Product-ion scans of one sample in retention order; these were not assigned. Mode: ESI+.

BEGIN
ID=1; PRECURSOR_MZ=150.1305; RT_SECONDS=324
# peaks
92.0511(3%)
94.0611(4%)
95.0907(3%)
103.0571(3%)
105.0600(4%)
106.0660(2%)
107.0710(3%)
108.0800(6%)
108.9051(2%)
110.9709(3%)
116.9272(3%)
117.0564(3%)
118.9610(3%)
120.0815(16%)
121.0814(3%)
122.0985(7%)
130.1094(1%)
132.0827(4%)
133.0795(3%)
134.0971(43%)
134.9410(3%)
135.1053(100%)
136.1081(16%)
136.1412(2%)
136.8899(1%)
136.9839(4%)
137.1042(2%)
137.1206(2%)
147.9629(2%)
148.1130(3%)
150.1285(22%)
END

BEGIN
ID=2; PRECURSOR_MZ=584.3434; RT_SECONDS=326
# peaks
85.8634(10%)
104.1071(53%)
105.1118(8%)
145.1034(8%)
173.0172(7%)
180.0772(8%)
184.0752(100%)
185.0741(15%)
199.0377(8%)
199.1501(8%)
211.1474(7%)
246.0586(5%)
251.1703(6%)
253.1644(5%)
384.3108(6%)
400.8636(7%)
426.8238(9%)
441.8249(8%)
446.9894(5%)
448.8089(7%)
465.8405(8%)
474.2194(6%)
480.2582(6%)
480.7817(6%)
480.8472(8%)
481.2357(6%)
483.3248(7%)
509.8158(5%)
523.2467(7%)
548.3057(10%)
564.3082(6%)
566.3218(32%)
567.3322(5%)
568.3148(5%)
581.4655(7%)
582.3248(6%)
END

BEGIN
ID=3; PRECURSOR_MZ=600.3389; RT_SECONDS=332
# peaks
104.1068(41%)
109.1043(15%)
125.0027(16%)
146.9790(14%)
184.0737(100%)
195.0925(13%)
256.0955(18%)
257.0960(15%)
258.1054(19%)
261.0392(12%)
284.0926(14%)
299.1112(26%)
307.0533(18%)
312.1206(14%)
313.1260(24%)
322.8716(16%)
345.0167(14%)
352.1460(31%)
378.8519(12%)
393.2038(12%)
404.1836(28%)
438.5087(17%)
439.1716(13%)
444.8493(13%)
470.9779(12%)
474.2227(11%)
487.4364(17%)
505.8412(15%)
539.2330(12%)
540.4399(12%)
545.2204(14%)
556.4348(20%)
566.3343(12%)
567.3323(12%)
579.3354(12%)
582.2995(13%)
END

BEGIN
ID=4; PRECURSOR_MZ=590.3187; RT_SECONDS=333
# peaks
106.0475(22%)
121.1015(12%)
155.0143(15%)
161.0990(13%)
165.1301(14%)
171.1165(13%)
173.0223(27%)
175.1553(17%)
179.1414(17%)
184.0748(31%)
191.1902(17%)
258.1888(12%)
264.2001(14%)
269.1787(13%)
303.2643(15%)
307.2176(13%)
331.2638(67%)
332.2676(39%)
332.8389(12%)
340.9885(12%)
345.2796(12%)
347.2622(12%)
370.2786(14%)
387.2921(25%)
388.2780(14%)
405.2999(71%)
406.3047(37%)
418.3014(24%)
419.2912(12%)
420.8170(16%)
485.2751(45%)
497.3065(12%)
503.2762(100%)
504.2811(18%)
505.2841(12%)
588.3934(13%)
END

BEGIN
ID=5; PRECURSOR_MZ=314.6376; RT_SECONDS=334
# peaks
118.9177(14%)
127.0629(13%)
136.9309(100%)
145.1034(15%)
147.9533(16%)
154.9418(40%)
172.9575(15%)
179.1437(65%)
180.1440(23%)
192.9586(50%)
195.9805(14%)
203.1837(16%)
205.1201(13%)
210.9678(35%)
211.9684(14%)
224.0808(28%)
228.9754(35%)
230.9997(15%)
247.2102(19%)
249.9387(15%)
252.1087(23%)
254.0202(15%)
256.8989(17%)
261.1110(56%)
262.1147(15%)
271.1126(14%)
275.1153(14%)
276.9636(14%)
280.1214(31%)
280.1523(13%)
281.8136(18%)
286.8607(14%)
287.1709(17%)
289.1307(47%)
294.9095(17%)
296.9194(23%)
END

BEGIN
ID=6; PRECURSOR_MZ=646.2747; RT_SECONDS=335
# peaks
104.1076(16%)
145.0795(17%)
207.9947(14%)
267.1719(11%)
364.2228(9%)
387.3053(8%)
394.8340(8%)
405.2185(9%)
414.8296(9%)
417.8427(12%)
433.8671(12%)
436.3454(10%)
439.1935(10%)
442.1974(9%)
454.8287(10%)
470.8754(9%)
481.8254(12%)
490.7959(9%)
500.8240(14%)
521.1617(11%)
522.3300(12%)
523.2134(14%)
524.2210(17%)
524.2603(11%)
528.1498(15%)
539.1974(11%)
541.2237(100%)
542.2308(37%)
543.2364(19%)
551.0460(11%)
560.8201(10%)
564.2280(12%)
564.7812(11%)
579.2746(10%)
625.1246(9%)
626.7727(9%)
END

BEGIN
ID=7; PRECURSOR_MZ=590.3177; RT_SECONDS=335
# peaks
104.1075(47%)
106.0505(29%)
135.0522(13%)
166.1345(12%)
173.0224(32%)
174.0252(13%)
184.0762(100%)
185.0804(26%)
185.1251(12%)
186.0160(14%)
211.1005(13%)
260.0572(12%)
263.1989(13%)
293.2227(14%)
313.2545(13%)
331.2667(52%)
332.2687(14%)
340.9012(13%)
349.2830(13%)
350.2946(14%)
354.2802(13%)
383.8433(14%)
387.2937(26%)
405.3004(47%)
418.2997(29%)
423.3140(21%)
484.8098(15%)
485.2650(35%)
486.2744(19%)
495.2684(12%)
503.2778(77%)
504.2746(28%)
510.7741(13%)
512.8001(12%)
570.2957(12%)
588.3644(49%)
END

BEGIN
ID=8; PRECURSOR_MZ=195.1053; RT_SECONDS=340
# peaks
91.0589(9%)
93.0357(12%)
95.0479(14%)
96.0540(13%)
100.9878(11%)
116.9315(9%)
118.9219(11%)
120.9532(10%)
121.0273(100%)
121.0548(9%)
122.0280(12%)
122.9531(6%)
127.9459(5%)
133.0840(13%)
134.9409(11%)
138.9489(11%)
138.9677(22%)
139.0381(12%)
140.9550(17%)
149.0619(14%)
150.9529(4%)
152.9597(11%)
156.9756(15%)
158.9698(19%)
161.9590(15%)
163.0042(11%)
170.9682(14%)
174.9717(21%)
176.9024(11%)
176.9818(21%)
188.9104(5%)
END

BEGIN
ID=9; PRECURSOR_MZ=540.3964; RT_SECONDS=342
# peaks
95.0868(10%)
131.0030(15%)
218.1525(14%)
236.1488(53%)
237.1506(36%)
275.2106(10%)
276.0366(12%)
288.6867(21%)
388.8729(12%)
390.8613(12%)
392.8823(12%)
395.4876(32%)
395.9969(12%)
401.1062(10%)
401.7960(9%)
405.0258(14%)
417.8462(10%)
428.8445(11%)
437.1837(13%)
448.7916(17%)
448.9476(10%)
457.2590(15%)
460.8193(10%)
467.0090(11%)
476.3622(10%)
480.9950(16%)
489.4910(17%)
502.3476(14%)
504.3758(15%)
505.3728(15%)
505.8015(10%)
522.3813(100%)
523.3822(32%)
524.3962(12%)
536.8148(10%)
538.3674(33%)
END

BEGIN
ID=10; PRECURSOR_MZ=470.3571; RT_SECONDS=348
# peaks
97.1040(5%)
144.1053(5%)
147.1119(5%)
159.0318(5%)
161.0232(8%)
162.1145(12%)
163.1159(6%)
200.0552(4%)
211.0652(8%)
218.1378(12%)
236.1513(100%)
237.1525(14%)
238.1507(6%)
239.0198(4%)
242.9185(4%)
315.8586(5%)
324.8848(8%)
326.8751(5%)
332.8934(7%)
336.8667(6%)
340.8636(8%)
369.7924(8%)
371.8773(7%)
388.4178(6%)
388.8807(8%)
388.9121(7%)
390.8101(4%)
391.1800(6%)
392.8310(7%)
399.8397(8%)
409.8664(6%)
452.3331(16%)
453.3352(11%)
461.8752(5%)
463.7675(4%)
470.3512(22%)
END

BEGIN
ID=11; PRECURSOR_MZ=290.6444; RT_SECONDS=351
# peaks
91.0531(13%)
104.1068(47%)
105.0715(15%)
105.1128(14%)
112.9926(19%)
115.0516(15%)
117.0700(14%)
118.9239(13%)
125.0045(17%)
131.0014(15%)
136.9327(34%)
149.0321(25%)
150.0494(16%)
159.1170(14%)
161.1291(15%)
167.0473(14%)
184.0734(100%)
188.0304(16%)
192.9592(25%)
196.9454(16%)
198.9680(18%)
208.9740(14%)
210.9718(19%)
213.1025(15%)
229.8722(13%)
233.9028(14%)
240.0316(22%)
240.9310(16%)
247.0893(13%)
250.0419(13%)
265.9073(13%)
268.9568(13%)
270.9973(15%)
271.9810(16%)
END

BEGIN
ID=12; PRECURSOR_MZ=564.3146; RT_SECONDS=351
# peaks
104.0667(4%)
104.1084(32%)
105.1088(6%)
136.1177(5%)
140.1430(4%)
146.9819(21%)
147.1262(7%)
185.1272(5%)
195.0397(4%)
243.0020(6%)
261.0103(4%)
264.0640(4%)
265.0610(4%)
311.0698(5%)
337.0417(4%)
359.2616(9%)
382.2372(4%)
382.9379(5%)
385.9229(6%)
401.9232(6%)
402.9333(5%)
413.8401(4%)
418.8674(4%)
461.2022(5%)
462.2245(5%)
463.2144(6%)
463.8485(4%)
473.3130(5%)
495.1685(4%)
498.7805(6%)
505.2333(100%)
506.2427(15%)
507.2399(12%)
508.2387(4%)
527.9610(4%)
564.3205(4%)
END

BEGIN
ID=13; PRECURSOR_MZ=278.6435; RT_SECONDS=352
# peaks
49.0581(31%)
91.0569(41%)
93.0695(31%)
95.0886(29%)
104.1063(32%)
111.1237(32%)
112.9880(37%)
120.0181(29%)
136.9320(37%)
147.0369(42%)
150.0494(37%)
156.0765(40%)
163.1107(30%)
166.0624(30%)
169.0711(32%)
180.9579(46%)
181.0582(29%)
184.0739(100%)
184.9404(34%)
188.0850(32%)
190.9012(39%)
194.9064(34%)
196.9036(34%)
197.0498(32%)
197.9102(38%)
209.9447(31%)
212.9193(30%)
214.0302(30%)
214.9513(30%)
219.0615(30%)
224.1035(29%)
226.9128(38%)
228.9819(32%)
230.9254(51%)
248.9416(51%)
258.0395(33%)
END

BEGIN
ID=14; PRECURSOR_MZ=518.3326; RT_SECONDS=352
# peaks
104.1071(37%)
105.1101(4%)
115.0751(3%)
124.9989(5%)
146.9814(4%)
156.0666(4%)
163.0114(4%)
164.9919(4%)
180.0795(3%)
184.0746(100%)
185.0765(13%)
187.0819(4%)
220.8975(5%)
243.2100(4%)
258.1122(5%)
259.1168(3%)
299.9047(3%)
328.9109(4%)
334.8896(4%)
335.2546(4%)
351.9043(4%)
369.2298(4%)
382.3190(5%)
409.8499(3%)
420.8412(5%)
430.7379(4%)
434.2226(3%)
438.8339(5%)
441.2218(3%)
457.2314(13%)
458.2298(3%)
492.0388(4%)
500.3207(5%)
501.3185(3%)
516.2969(4%)
518.3266(10%)
END

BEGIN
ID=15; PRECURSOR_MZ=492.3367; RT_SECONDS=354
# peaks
104.1041(25%)
184.0739(50%)
185.0748(14%)
232.1497(14%)
253.0750(11%)
253.1130(11%)
264.9084(16%)
276.2841(13%)
279.0232(11%)
286.0547(13%)
292.8977(11%)
294.8936(12%)
308.9041(13%)
311.2486(12%)
311.8984(11%)
334.8200(11%)
344.8611(10%)
355.4032(10%)
357.1561(10%)
378.0733(12%)
379.8361(11%)
381.8284(13%)
389.2674(17%)
390.2704(21%)
392.8775(14%)
396.4160(13%)
404.2643(12%)
405.2621(100%)
406.0950(11%)
406.2656(22%)
407.2575(12%)
436.7971(10%)
439.8387(12%)
458.8127(12%)
476.8087(12%)
489.3051(13%)
END

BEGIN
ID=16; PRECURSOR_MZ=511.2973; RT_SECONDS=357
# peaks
152.0429(5%)
184.0755(18%)
185.0461(18%)
199.0262(13%)
208.0948(12%)
216.1289(21%)
295.8997(15%)
326.8427(20%)
354.8638(19%)
362.1817(12%)
362.8486(17%)
382.8837(18%)
384.2556(15%)
388.9081(8%)
393.8058(19%)
402.9856(12%)
404.7894(19%)
406.8260(10%)
416.8296(8%)
427.3373(14%)
428.8320(10%)
430.9075(12%)
442.3306(14%)
443.1681(14%)
452.8394(9%)
454.0133(15%)
471.1769(15%)
471.2461(20%)
486.7428(25%)
502.2493(8%)
511.2920(100%)
END

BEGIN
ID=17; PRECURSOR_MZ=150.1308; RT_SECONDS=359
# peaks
82.0487(3%)
91.0540(2%)
92.0605(2%)
92.9294(2%)
93.0724(2%)
94.0725(3%)
95.0556(1%)
95.0731(2%)
105.0517(1%)
105.0660(2%)
106.0618(1%)
107.0803(3%)
108.0812(3%)
116.0614(2%)
116.9292(2%)
119.0726(2%)
120.0816(20%)
121.0831(7%)
122.0949(5%)
132.0802(2%)
134.0967(39%)
135.0217(2%)
135.1047(100%)
135.9993(2%)
136.1086(15%)
137.0015(1%)
138.0915(2%)
148.1152(2%)
150.1277(20%)
END

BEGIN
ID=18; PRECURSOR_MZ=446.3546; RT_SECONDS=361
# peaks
134.1099(12%)
144.1019(7%)
166.9147(5%)
195.9108(5%)
203.1719(6%)
219.0675(5%)
225.0520(8%)
226.8709(6%)
236.1503(100%)
237.1544(16%)
238.0883(4%)
238.8778(8%)
247.1521(7%)
252.0285(7%)
276.0596(5%)
285.2391(8%)
285.3554(9%)
286.0080(6%)
286.2538(6%)
298.0638(9%)
300.9224(6%)
320.9223(11%)
329.8863(8%)
341.2661(8%)
342.2758(7%)
357.1881(5%)
358.8525(5%)
362.8561(5%)
364.8452(5%)
367.1906(7%)
372.3915(7%)
378.3564(6%)
384.3550(6%)
396.1273(5%)
428.3353(16%)
446.3505(53%)
END

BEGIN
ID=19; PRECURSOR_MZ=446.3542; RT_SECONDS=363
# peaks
145.0984(7%)
147.1167(12%)
149.0225(18%)
151.1143(11%)
163.1082(11%)
168.9677(9%)
236.1491(100%)
237.1485(15%)
239.0136(5%)
245.0479(11%)
260.0949(6%)
266.8983(10%)
273.8487(14%)
283.1176(10%)
285.2379(10%)
295.8586(5%)
296.8796(14%)
297.0511(11%)
304.8188(18%)
308.3837(14%)
313.2501(13%)
327.8761(11%)
332.1711(10%)
341.2828(10%)
344.8359(5%)
347.8396(13%)
385.1378(7%)
391.1878(14%)
397.8484(18%)
398.1779(9%)
400.9068(8%)
410.2330(9%)
428.3364(14%)
429.3327(14%)
432.8513(7%)
444.0567(12%)
END

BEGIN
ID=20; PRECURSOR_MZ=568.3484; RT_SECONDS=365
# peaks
104.1085(27%)
105.1129(4%)
119.0845(5%)
121.1041(4%)
124.9995(5%)
133.0976(4%)
136.1293(5%)
143.0844(5%)
145.1102(5%)
146.9831(5%)
155.0885(4%)
171.1189(3%)
176.1512(4%)
184.0737(100%)
185.0770(4%)
186.0770(8%)
191.1102(4%)
258.1036(8%)
259.1143(3%)
293.2216(3%)
341.0764(5%)
373.1598(4%)
379.8170(4%)
384.2436(3%)
385.2797(9%)
416.9187(6%)
424.8926(4%)
446.8622(4%)
462.9402(4%)
491.3238(3%)
507.2507(18%)
508.2594(9%)
550.3306(12%)
551.3306(4%)
552.5638(4%)
556.1390(4%)
END

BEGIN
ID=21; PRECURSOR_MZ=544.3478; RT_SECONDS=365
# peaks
93.0695(4%)
104.1073(34%)
105.1114(5%)
125.0026(5%)
127.0357(4%)
166.0589(4%)
169.0167(3%)
175.1490(3%)
184.0743(100%)
185.0790(5%)
186.0779(8%)
199.0345(3%)
258.1118(7%)
269.2310(4%)
334.8130(4%)
337.9045(5%)
339.9636(4%)
357.8690(5%)
371.2247(4%)
371.3091(5%)
387.1750(4%)
404.4869(7%)
423.4744(4%)
424.4743(3%)
442.5018(4%)
447.0431(4%)
447.2367(3%)
451.4933(3%)
455.2860(4%)
467.1891(3%)
483.2448(8%)
489.4948(5%)
521.9785(4%)
526.3278(5%)
538.0829(3%)
544.3456(14%)
END

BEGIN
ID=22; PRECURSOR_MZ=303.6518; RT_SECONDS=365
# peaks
104.1073(27%)
111.9855(17%)
112.9939(27%)
117.0712(16%)
118.9191(18%)
121.1041(17%)
124.8848(22%)
125.0027(29%)
130.0274(15%)
136.9293(17%)
139.0321(20%)
143.0844(15%)
162.9461(23%)
164.9790(15%)
165.0251(25%)
167.0446(16%)
175.1121(16%)
181.0283(15%)
184.0735(100%)
212.2331(47%)
212.9108(16%)
213.2392(17%)
213.9516(17%)
216.9781(25%)
226.9007(16%)
227.8851(25%)
229.9416(15%)
236.9832(22%)
242.9251(16%)
259.1103(15%)
260.0754(16%)
260.9215(17%)
265.1129(16%)
267.0964(15%)
273.1408(20%)
END

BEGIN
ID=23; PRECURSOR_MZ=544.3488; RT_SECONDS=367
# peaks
93.0735(7%)
104.1078(49%)
105.1130(7%)
107.0891(7%)
125.0001(7%)
181.0236(5%)
184.0741(100%)
185.0786(12%)
186.0744(18%)
187.0848(6%)
199.1526(5%)
230.9055(5%)
258.1081(9%)
267.2137(5%)
269.2313(5%)
283.1611(7%)
301.8899(7%)
321.1934(5%)
329.1874(5%)
335.1412(5%)
369.8268(5%)
375.2699(6%)
376.9681(7%)
395.4742(7%)
405.0017(8%)
417.6590(6%)
437.4762(6%)
452.2045(5%)
453.8014(5%)
483.2478(5%)
484.2521(7%)
495.8341(5%)
496.8228(5%)
526.3290(29%)
527.3278(6%)
539.1689(5%)
END

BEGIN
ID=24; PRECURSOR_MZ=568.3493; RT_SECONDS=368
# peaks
104.1078(36%)
105.1123(6%)
119.0881(4%)
123.0746(3%)
124.9978(6%)
129.0718(4%)
146.0999(3%)
159.1173(3%)
161.1016(2%)
166.0650(2%)
184.0750(100%)
185.0792(14%)
186.0819(3%)
187.0278(3%)
189.1650(2%)
199.0405(3%)
200.0497(2%)
226.9521(7%)
240.0994(5%)
258.1126(4%)
259.1108(4%)
387.2941(3%)
394.8614(2%)
428.0416(3%)
488.4792(2%)
491.2586(3%)
492.7992(2%)
508.2346(3%)
509.2586(2%)
512.7767(2%)
523.8135(3%)
529.7790(3%)
547.1050(2%)
550.3278(8%)
551.3539(4%)
565.3675(3%)
END

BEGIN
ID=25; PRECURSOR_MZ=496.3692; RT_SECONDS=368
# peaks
104.1073(5%)
124.9985(4%)
184.0745(100%)
185.0790(14%)
223.0297(5%)
236.1516(21%)
237.1438(4%)
255.0837(4%)
258.1091(5%)
274.9369(4%)
286.2676(4%)
313.2784(6%)
314.2798(6%)
343.1826(3%)
345.2022(5%)
355.0179(5%)
363.2130(4%)
373.8528(4%)
378.8604(3%)
389.3522(5%)
389.8039(6%)
390.8340(4%)
395.0077(4%)
403.3616(5%)
409.2344(4%)
421.8346(4%)
434.8498(3%)
441.8206(6%)
452.8230(5%)
458.7969(4%)
463.3073(4%)
468.8445(4%)
478.3477(4%)
479.3523(10%)
480.3453(4%)
496.3689(18%)
END

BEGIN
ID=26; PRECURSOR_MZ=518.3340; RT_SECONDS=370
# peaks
109.0981(15%)
111.1217(17%)
123.1164(13%)
143.0940(14%)
146.9834(100%)
184.0747(13%)
201.1798(14%)
202.1944(11%)
210.0775(14%)
236.1485(10%)
239.2382(11%)
257.2462(11%)
279.9619(13%)
313.2744(72%)
314.2793(11%)
315.2892(11%)
335.2539(10%)
372.8717(10%)
385.2119(12%)
390.1649(13%)
390.8689(14%)
402.8376(15%)
407.8099(14%)
415.2788(17%)
417.3457(14%)
421.8421(12%)
431.2638(33%)
432.9423(16%)
434.0279(15%)
436.8269(12%)
449.1750(11%)
450.8384(12%)
452.8563(14%)
459.2567(28%)
471.1768(12%)
518.3284(35%)
END

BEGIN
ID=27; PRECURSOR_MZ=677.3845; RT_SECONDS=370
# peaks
115.0602(76%)
181.9324(93%)
357.0866(76%)
369.0960(95%)
413.1605(53%)
438.1923(60%)
439.1968(28%)
439.9061(74%)
463.3045(55%)
503.8293(69%)
531.8048(64%)
532.2501(76%)
539.4367(59%)
548.7487(69%)
562.8096(100%)
574.8083(40%)
576.7519(59%)
578.7610(84%)
580.2126(34%)
585.2233(71%)
599.7563(60%)
618.7507(76%)
622.7322(57%)
663.0348(64%)
669.7236(53%)
END

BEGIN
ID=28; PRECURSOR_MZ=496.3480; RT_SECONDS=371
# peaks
125.0153(9%)
133.0632(7%)
184.0742(100%)
188.8171(7%)
189.0250(6%)
199.1439(7%)
218.9524(8%)
236.1471(6%)
237.1617(10%)
243.0516(7%)
255.0260(6%)
297.2978(6%)
313.2628(5%)
316.8528(7%)
318.8646(5%)
322.8608(7%)
357.1653(5%)
369.2028(9%)
376.8711(5%)
382.8287(6%)
382.8677(6%)
384.8250(11%)
389.0451(7%)
391.2897(20%)
402.8613(5%)
405.4499(6%)
406.2798(6%)
407.2795(8%)
408.2881(7%)
409.2818(7%)
413.2936(7%)
436.8515(7%)
459.0219(6%)
464.3500(5%)
489.8470(6%)
493.2975(7%)
END

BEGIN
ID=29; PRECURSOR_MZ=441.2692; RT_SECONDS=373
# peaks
95.0867(11%)
107.0850(10%)
157.1001(13%)
183.0335(10%)
192.0718(11%)
209.0777(14%)
232.9695(17%)
248.1794(12%)
249.0831(17%)
251.1163(15%)
252.9456(14%)
276.9962(15%)
281.0385(15%)
281.1052(11%)
283.9150(12%)
289.0519(11%)
292.9084(11%)
306.1719(13%)
312.9296(13%)
318.8792(15%)
326.9074(14%)
329.3877(15%)
331.1599(16%)
341.1575(13%)
366.1846(15%)
366.8895(20%)
369.8650(11%)
383.1874(15%)
390.8493(14%)
394.8569(19%)
395.8264(11%)
401.8238(16%)
416.8418(14%)
423.2577(12%)
425.8082(13%)
441.2648(100%)
END

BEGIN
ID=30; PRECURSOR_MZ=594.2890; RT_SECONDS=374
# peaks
104.1061(38%)
105.1114(10%)
128.0314(8%)
146.9812(10%)
153.1270(8%)
173.0195(10%)
176.9976(8%)
195.0033(10%)
195.0080(9%)
207.9975(8%)
253.0817(11%)
332.2674(8%)
351.8672(9%)
360.8799(11%)
370.8782(11%)
387.2873(16%)
388.2892(10%)
410.2773(9%)
417.3905(12%)
427.2754(9%)
429.2895(9%)
452.3059(10%)
454.8151(8%)
456.9966(11%)
464.8437(9%)
489.2346(8%)
492.2951(10%)
495.0942(9%)
507.2475(45%)
508.2525(15%)
509.2480(15%)
533.2706(100%)
534.2613(17%)
548.2734(17%)
592.3311(9%)
594.2801(21%)
END

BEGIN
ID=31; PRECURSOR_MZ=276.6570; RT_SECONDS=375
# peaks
68.0736(23%)
93.0695(22%)
105.1108(21%)
107.0869(24%)
112.9916(38%)
138.0634(21%)
140.9594(20%)
141.9582(22%)
149.0199(23%)
158.0393(27%)
160.9043(20%)
162.9458(39%)
165.0890(21%)
167.0419(24%)
174.9251(32%)
180.9190(23%)
180.9572(24%)
181.9645(28%)
184.0755(100%)
189.0031(26%)
192.9494(20%)
194.9341(38%)
198.1958(31%)
204.9286(25%)
205.9356(20%)
214.9221(21%)
221.1134(21%)
221.9220(29%)
222.1296(22%)
224.1005(22%)
230.9293(28%)
230.9567(27%)
232.9389(21%)
235.0578(25%)
243.0641(20%)
270.9612(37%)
END

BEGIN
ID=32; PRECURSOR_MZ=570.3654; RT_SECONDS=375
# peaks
98.9897(6%)
104.1068(44%)
106.0474(9%)
109.1029(10%)
117.0691(7%)
121.0994(8%)
131.0894(8%)
145.1022(8%)
161.1266(7%)
173.1372(8%)
184.0741(100%)
184.1077(8%)
185.0781(6%)
201.1599(8%)
203.1434(8%)
215.1731(10%)
226.1728(7%)
258.1158(7%)
279.0899(8%)
285.1872(7%)
295.1194(7%)
296.2487(11%)
297.2086(7%)
364.1155(8%)
380.3873(7%)
387.2888(14%)
400.2890(6%)
403.1850(6%)
406.8778(7%)
481.8677(7%)
502.1195(8%)
527.9472(9%)
551.9511(6%)
552.3414(23%)
565.2244(7%)
570.3589(19%)
END

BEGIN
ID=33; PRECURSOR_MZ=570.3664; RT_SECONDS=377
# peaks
88.9161(18%)
98.9818(20%)
104.1067(46%)
146.1044(15%)
172.1175(16%)
173.0194(17%)
184.0726(43%)
186.0870(16%)
207.9999(20%)
231.1867(22%)
292.9048(21%)
343.8902(13%)
363.2806(16%)
372.2224(18%)
372.8677(15%)
381.2340(19%)
387.2855(17%)
387.3474(15%)
395.2443(17%)
400.2931(14%)
415.1367(13%)
423.2001(18%)
426.8393(18%)
434.3014(22%)
455.8552(13%)
461.1649(14%)
466.2390(19%)
467.2450(17%)
481.9683(16%)
484.2341(17%)
494.8105(16%)
509.2672(100%)
510.2681(50%)
510.3046(25%)
547.1273(19%)
568.3467(18%)
END

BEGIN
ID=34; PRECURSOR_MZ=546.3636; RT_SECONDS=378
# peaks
104.1074(20%)
146.9813(18%)
149.1344(10%)
151.0361(11%)
164.9947(12%)
166.0654(12%)
173.0204(10%)
174.1393(10%)
175.1440(11%)
184.0727(100%)
185.0809(10%)
187.1561(11%)
205.1627(14%)
258.1077(12%)
297.1028(11%)
307.2213(9%)
339.1097(9%)
339.1574(9%)
363.2809(11%)
364.2863(10%)
370.8765(10%)
378.2871(10%)
397.0274(11%)
414.8454(9%)
424.9056(10%)
436.8565(10%)
441.1250(18%)
441.3037(17%)
457.2959(62%)
458.2982(31%)
459.3042(11%)
460.9264(9%)
471.1255(11%)
485.2632(11%)
511.0790(11%)
544.3521(18%)
END

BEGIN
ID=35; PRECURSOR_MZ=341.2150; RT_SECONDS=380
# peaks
95.0867(64%)
101.0618(70%)
104.1094(59%)
107.0876(67%)
110.9749(69%)
119.0890(63%)
120.0792(62%)
121.0932(69%)
129.0739(60%)
130.0843(77%)
133.1115(85%)
134.0930(85%)
135.0842(63%)
136.0806(64%)
139.0192(63%)
139.0732(100%)
146.0997(68%)
159.1070(60%)
161.1305(74%)
166.1186(69%)
167.0742(64%)
173.0928(72%)
194.9064(77%)
213.1462(67%)
237.0853(68%)
241.1845(78%)
244.1389(75%)
258.0416(67%)
272.9141(79%)
273.8749(60%)
281.1819(69%)
292.9186(63%)
297.8954(81%)
310.9156(72%)
321.1933(68%)
338.9152(65%)
END

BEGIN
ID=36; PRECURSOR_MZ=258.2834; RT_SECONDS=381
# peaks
101.9500(14%)
102.9261(14%)
104.1077(57%)
112.9911(31%)
118.9211(62%)
120.9947(14%)
125.0011(15%)
136.9319(100%)
138.9629(17%)
140.9240(15%)
154.9393(52%)
162.9455(33%)
165.9673(13%)
166.0699(30%)
172.9528(29%)
174.8779(15%)
174.9884(14%)
175.9586(19%)
176.9685(15%)
179.9754(13%)
180.9585(36%)
184.0720(20%)
192.9558(54%)
195.9442(15%)
198.9701(14%)
199.9814(16%)
200.9456(12%)
210.9696(19%)
214.9251(16%)
214.9893(14%)
216.9811(24%)
222.1416(12%)
228.9880(16%)
234.9878(16%)
235.0885(14%)
245.1194(17%)
END

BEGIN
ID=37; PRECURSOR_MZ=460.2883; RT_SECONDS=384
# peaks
104.1095(3%)
107.0891(4%)
114.0272(4%)
120.9658(15%)
145.9989(11%)
154.9449(6%)
164.0174(8%)
176.9927(70%)
177.9938(7%)
178.9970(6%)
192.9584(3%)
195.0024(10%)
210.9653(4%)
228.9707(4%)
234.9086(4%)
252.9151(3%)
263.0852(3%)
266.2836(4%)
271.9386(4%)
279.1135(4%)
295.0035(3%)
305.3472(4%)
308.9420(6%)
336.8923(5%)
337.2720(11%)
338.2770(4%)
352.8685(4%)
379.3792(4%)
381.3082(5%)
399.2275(12%)
415.1981(6%)
416.1920(3%)
417.2384(100%)
418.2426(21%)
419.2353(5%)
457.3100(4%)
END

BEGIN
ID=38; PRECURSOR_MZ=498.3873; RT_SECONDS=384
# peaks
104.1082(6%)
144.1048(4%)
149.1294(4%)
158.9691(4%)
200.1318(4%)
204.0069(3%)
205.0030(3%)
218.1359(3%)
236.1492(100%)
236.2067(4%)
237.1543(8%)
268.9571(4%)
271.8763(4%)
279.2698(3%)
283.1477(4%)
285.0497(4%)
337.1151(4%)
338.2671(4%)
339.2854(4%)
357.7941(4%)
357.8769(4%)
359.8637(3%)
360.9972(4%)
393.3028(6%)
399.8357(4%)
413.8081(4%)
446.4925(4%)
453.9625(3%)
457.2282(4%)
464.3407(4%)
478.3362(4%)
479.3116(3%)
480.3696(27%)
481.3640(5%)
484.1646(3%)
490.8347(4%)
END

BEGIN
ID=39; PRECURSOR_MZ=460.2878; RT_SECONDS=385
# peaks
104.1055(6%)
120.9679(5%)
145.9922(15%)
158.9717(6%)
169.0507(7%)
176.9934(69%)
179.0025(5%)
195.0040(15%)
197.0659(6%)
210.9584(5%)
221.0428(7%)
241.1941(7%)
254.8813(6%)
256.9146(6%)
270.9191(5%)
274.8972(5%)
301.0988(6%)
306.2802(7%)
311.8431(6%)
337.2725(14%)
338.2674(5%)
342.8545(6%)
348.8837(10%)
360.0415(6%)
374.8578(7%)
377.0032(7%)
386.2365(6%)
390.1733(7%)
399.2302(10%)
403.1857(7%)
417.2383(100%)
418.2434(24%)
419.2500(12%)
421.2339(6%)
445.8034(6%)
458.2587(7%)
END

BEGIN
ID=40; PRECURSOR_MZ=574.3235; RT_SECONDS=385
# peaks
95.0871(5%)
105.0704(5%)
108.0888(5%)
121.1035(7%)
123.1165(7%)
129.0672(6%)
133.0038(6%)
137.0949(6%)
145.0999(6%)
147.1433(5%)
173.0201(7%)
177.1620(5%)
184.0747(25%)
227.1470(5%)
246.1928(5%)
258.1027(5%)
259.1684(5%)
260.0521(5%)
328.0999(7%)
333.1733(6%)
334.2931(6%)
365.1461(6%)
389.1676(5%)
389.3075(100%)
390.3088(27%)
391.3124(7%)
392.3068(5%)
403.3109(5%)
423.2213(5%)
427.0333(5%)
445.2701(9%)
452.8526(6%)
462.8640(6%)
504.8392(5%)
505.3577(5%)
507.3561(5%)
END

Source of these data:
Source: Acropora yongei
Acquired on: maXis
Study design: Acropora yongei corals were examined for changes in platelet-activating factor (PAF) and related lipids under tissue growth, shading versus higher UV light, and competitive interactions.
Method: C18 UPLC, positive ESI, maXis Q-TOF
Material: coral tissue extract
Extract: 70% methanol
Study: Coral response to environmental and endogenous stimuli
